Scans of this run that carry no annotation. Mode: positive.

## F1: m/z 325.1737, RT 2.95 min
<mz>84.0766 105.0288 107.0535 161.1001 162.0482 163.0535 189.0984 204.0457 207.1084 220.1134 238.0288 238.0567 240.0728 325.1759</mz>
<RelativeIntensity>0.12 0.10 0.12 0.13 0.34 0.16 0.13 0.20 1.00 0.09 0.11 0.13 0.10 0.28</RelativeIntensity>

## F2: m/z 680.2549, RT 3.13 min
<mz>337.1033 338.1056 365.1330 366.1369 367.1369</mz>
<RelativeIntensity>0.53 0.07 1.00 0.20 0.03</RelativeIntensity>

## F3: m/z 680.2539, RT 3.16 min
<mz>337.1028 338.1053 365.1343 366.1354 367.1391</mz>
<RelativeIntensity>0.42 0.12 1.00 0.18 0.06</RelativeIntensity>

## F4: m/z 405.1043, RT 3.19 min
<mz>134.0579 146.0552 147.0606 162.0534 192.0634 202.0204 214.0439 215.0504 232.0409 238.0370 245.1256 266.0282 284.0406 302.1783</mz>
<RelativeIntensity>0.07 0.23 0.08 0.15 0.10 0.07 1.00 0.06 0.07 0.09 0.08 0.13 0.06 0.07</RelativeIntensity>

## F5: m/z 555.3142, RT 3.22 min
<mz>100.0695 171.1458 191.1148 272.0310 273.1227 319.1536 335.1618 337.0986 338.1020 351.0751 365.1331 366.1362 537.3012 555.3111</mz>
<RelativeIntensity>0.14 0.13 0.13 0.09 0.09 0.13 0.10 0.14 0.10 0.11 1.00 0.32 0.18 0.30</RelativeIntensity>

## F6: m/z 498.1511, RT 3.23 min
<mz>84.0755 119.0812 146.0531 147.0411 182.0885 193.1643 238.0779 239.1594 253.0830 337.1012 338.1028 339.1107 448.1623 495.2930</mz>
<RelativeIntensity>0.10 0.09 0.18 0.11 0.09 0.08 0.09 0.08 0.13 1.00 0.44 0.08 0.08 0.12</RelativeIntensity>

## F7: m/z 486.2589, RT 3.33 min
<mz>129.1423 164.0645 167.0916 173.0787 191.0634 205.1303 206.1145 207.1163 209.0848 219.0744 221.0193 223.1348 308.1049 442.2716</mz>
<RelativeIntensity>0.14 0.13 0.12 0.12 0.13 0.21 1.00 0.13 0.12 0.14 0.13 0.14 0.12 0.29</RelativeIntensity>

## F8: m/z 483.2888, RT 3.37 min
<mz>192.0612 194.0483 206.1149 241.0920 244.1199 253.1385 255.1413 271.1385 289.1530 337.1009 338.1047 366.1103 392.0848 481.2274</mz>
<RelativeIntensity>0.12 0.11 0.12 0.13 0.09 1.00 0.11 0.11 0.18 0.85 0.23 0.09 0.09 0.09</RelativeIntensity>

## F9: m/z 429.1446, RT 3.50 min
<mz>95.0341 97.0243 132.0444 142.0816 159.0570 175.0471 184.0902 188.0661 196.0545 261.1226 289.0411 331.1656 332.1696 340.2222</mz>
<RelativeIntensity>0.12 0.12 0.26 0.41 0.27 0.21 0.42 0.12 0.17 0.72 0.14 1.00 0.23 0.16</RelativeIntensity>

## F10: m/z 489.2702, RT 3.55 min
<mz>103.0521 105.0285 116.0654 120.0744 171.1447 183.1446 199.1396 200.1409 204.1524 227.1375 263.1436 279.0907 279.1298 359.1245</mz>
<RelativeIntensity>0.10 0.15 0.13 0.18 0.15 0.08 1.00 0.15 0.10 0.29 0.15 0.09 0.09 0.09</RelativeIntensity>

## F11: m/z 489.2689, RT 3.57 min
<mz>98.0922 116.0656 120.0766 145.0549 155.1149 171.1473 181.1304 199.1414 200.1420 227.1362 243.0802 243.1088 263.1404 347.0621</mz>
<RelativeIntensity>0.24 0.24 0.21 0.07 0.06 0.14 0.06 1.00 0.08 0.10 0.06 0.08 0.10 0.04</RelativeIntensity>

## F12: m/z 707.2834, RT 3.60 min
<mz>160.0413 305.1174 337.1006 339.1680 365.1331 366.1387 367.1409 367.1749 368.1869 389.0877 413.1619 425.2017 464.1484 603.2485</mz>
<RelativeIntensity>0.10 0.04 0.05 0.04 1.00 0.20 0.04 0.05 0.04 0.04 0.04 0.04 0.04 0.04</RelativeIntensity>

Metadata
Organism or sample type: Mus musculus
Instrument: maXis
Sample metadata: material: feces; strain: C57BL/6NHsd
Dataset: Letrozole Treated Mice Fecal Metabolome
